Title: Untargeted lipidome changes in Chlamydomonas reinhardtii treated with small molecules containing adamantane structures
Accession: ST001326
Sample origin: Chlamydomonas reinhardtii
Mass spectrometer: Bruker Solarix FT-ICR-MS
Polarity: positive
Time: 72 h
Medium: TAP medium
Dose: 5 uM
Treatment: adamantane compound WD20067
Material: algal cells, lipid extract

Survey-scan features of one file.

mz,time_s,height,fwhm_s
765.627,1313,2.0e6,17
191.140,1313,2.0e6,5
1701.027,1314,9.0e6,12
805.465,1314,7.2e6,9
191.135,1314,4.7e6,7
1536.974,1314,4.2e6,11
832.496,1314,3.8e6,13
152.908,1314,3.4e6,7
833.551,1314,3.1e6,9
1515.680,1314,2.6e6,5
724.461,1314,1.9e6,5
955.413,1314,6.2e6,26
2260.297,1314,4.2e6,7
1510.228,1314,3.3e6,6
903.502,1314,3.0e6,8
1510.125,1314,2.5e6,8
395.240,1314,2.3e6,5
382.229,1315,6.2e6,11
923.491,1315,2.3e6,11
790.407,1315,2.0e6,17
1700.909,1316,6.3e6,4
790.501,1316,5.6e6,15
1511.371,1316,4.3e6,6
1517.824,1316,3.6e6,5
1536.878,1316,3.2e6,6
191.141,1316,1.8e6,2
1580.708,1317,3.7e6,7
903.444,1317,3.0e6,9
382.314,1317,1.9e6,14
2345.382,1318,2.0e6,5
254.849,1318,2.0e6,4
929.515,1318,5.1e6,8
769.425,1318,2.8e6,6
766.572,1318,2.8e6,17
790.526,1318,2.7e6,7
417.247,1318,2.7e6,6
903.535,1319,6.5e6,16
1927.921,1319,4.7e6,25
1580.474,1319,3.5e6,8
417.233,1320,6.8e6,9
798.565,1320,2.2e6,9
928.532,1321,4.2e6,8
417.253,1321,2.2e6,7
836.495,1322,3.7e6,9
1923.786,1322,3.1e6,54
903.497,1324,3.2e6,6
648.883,1326,2.3e6,6
928.497,1326,3.6e6,13
956.555,1326,2.7e6,9
1940.441,1329,4.8e6,29
1704.025,1329,2.1e6,9
649.959,1329,1.9e6,5
790.544,1329,1.8e6,10
768.471,1330,3.6e6,5
928.564,1330,3.3e6,4
587.423,1331,2.5e6,11
649.897,1331,2.0e6,10
791.543,1331,1.8e6,9
1514.896,1332,9.0e6,9
1515.981,1332,7.9e6,6
1514.542,1332,4.6e6,9
383.260,1332,4.3e6,11
587.439,1332,1.9e6,11
768.513,1332,4.7e6,13
1932.079,1334,5.5e6,34
766.367,1334,2.7e6,14
799.536,1334,3.5e6,15
1517.910,1334,2.0e6,7
1508.771,1335,2.0e6,13
798.445,1336,4.5e6,20
799.550,1336,3.5e6,8
798.490,1336,3.4e6,7
399.260,1336,2.9e6,14
798.534,1336,7.7e6,10
1508.940,1336,3.3e6,10
649.923,1338,2.3e6,7
760.472,1339,6.0e6,11
760.383,1339,3.6e6,12
793.509,1339,2.2e6,5
571.430,1339,2.0e6,13
784.483,1339,1.9e6,9
760.436,1340,4.6e6,8
792.517,1341,8.9e6,3
798.543,1341,6.0e6,7
800.523,1341,3.0e6,7
649.412,1341,2.6e6,4
649.883,1341,2.2e6,5
648.943,1341,2.0e6,5
649.468,1341,2.8e6,7
799.508,1342,2.3e6,7
1673.880,1342,2.1e6,5
1923.800,1344,3.0e6,8
1672.994,1344,2.6e6,11
799.536,1345,1.9e6,3
930.331,1345,6.4e6,3
465.788,1345,5.2e6,4
907.424,1345,4.5e6,4
919.466,1345,2.0e6,8
800.550,1346,3.1e6,8
957.538,1346,3.0e6,3
933.491,1346,2.4e6,4
905.474,1346,1.9e6,5
931.289,1347,1.9e6,5
799.568,1347,1.8e6,8
933.558,1347,4.3e6,10
794.521,1347,2.8e6,4
1940.453,1348,4.9e6,9
1927.934,1348,4.5e6,13
310.186,1348,4.4e6,11
1842.430,1348,3.1e6,9
919.495,1349,2.9e6,11
800.580,1349,2.8e6,11
310.194,1349,2.5e6,8
232.644,1349,2.2e6,10
1932.115,1349,5.5e6,8
310.200,1349,5.0e6,10
1940.483,1349,4.7e6,8
465.325,1349,4.1e6,11
891.537,1349,3.2e6,11
232.648,1349,2.3e6,8
764.550,1349,2.3e6,13
793.540,1350,4.8e6,8
726.481,1350,4.4e6,5
1944.690,1350,3.0e6,8
810.517,1350,2.9e6,13
766.323,1350,1.9e6,5
891.499,1350,1.9e6,9
1819.994,1351,3.6e6,14
1820.762,1351,1.9e6,11
1040.596,1351,1.8e6,12
1927.959,1351,4.3e6,8
993.612,1351,3.7e6,10
1678.491,1351,3.4e6,14
1869.094,1351,2.8e6,9
830.555,1351,2.8e6,10
993.505,1351,2.5e6,9
810.485,1351,2.2e6,15
396.268,1351,1.9e6,6
478.267,1352,5.7e6,11
919.530,1352,2.9e6,13
911.346,1352,2.6e6,37
478.286,1352,2.5e6,11
956.361,1352,2.4e6,11
1103.515,1352,2.1e6,26
792.539,1353,8.5e6,11
1705.042,1353,4.7e6,11
911.424,1353,4.0e6,7
454.725,1353,2.4e6,10
935.562,1353,2.3e6,10
1678.912,1353,8.2e6,7
911.507,1353,7.0e6,34
1540.994,1353,3.1e6,11
1923.813,1353,3.0e6,6
1749.032,1353,2.2e6,9
836.485,1354,6.0e6,7
792.421,1354,4.6e6,11
792.473,1354,4.1e6,8
396.248,1354,4.0e6,6
1020.645,1354,3.3e6,13
478.308,1354,2.0e6,10
255.509,1354,1.8e6,9
836.455,1355,4.8e6,10
451.738,1355,3.9e6,17
1194.496,1355,2.3e6,13
1020.532,1355,2.2e6,13
771.462,1355,3.3e6,14
905.451,1355,2.6e6,13
1194.621,1355,2.2e6,9
836.398,1356,4.5e6,11
1678.770,1356,3.1e6,9
1584.978,1357,3.4e6,9
418.240,1357,2.0e6,11
383.253,1357,5.3e6,9
807.519,1357,5.1e6,15
1520.848,1357,3.3e6,9
771.440,1357,3.3e6,15
587.457,1357,2.5e6,13
255.513,1357,2.4e6,7
1514.541,1358,8.5e6,9
807.551,1358,7.2e6,12
255.503,1358,4.0e6,11
191.630,1358,2.2e6,10
808.482,1358,2.0e6,13
772.465,1358,1.9e6,16
1515.546,1359,8.0e6,9
1516.550,1359,4.8e6,9
383.288,1359,3.9e6,8
255.518,1359,2.1e6,9
757.511,1359,2.0e6,9
1514.788,1359,7.6e6,6
1519.935,1359,4.4e6,12
834.580,1359,4.0e6,11
771.485,1359,3.5e6,18
1655.678,1359,3.4e6,8
807.427,1359,3.2e6,12
255.511,1359,2.5e6,11
587.440,1359,2.5e6,13
1517.556,1359,2.1e6,13
771.368,1359,1.9e6,17
1655.813,1360,7.5e6,9
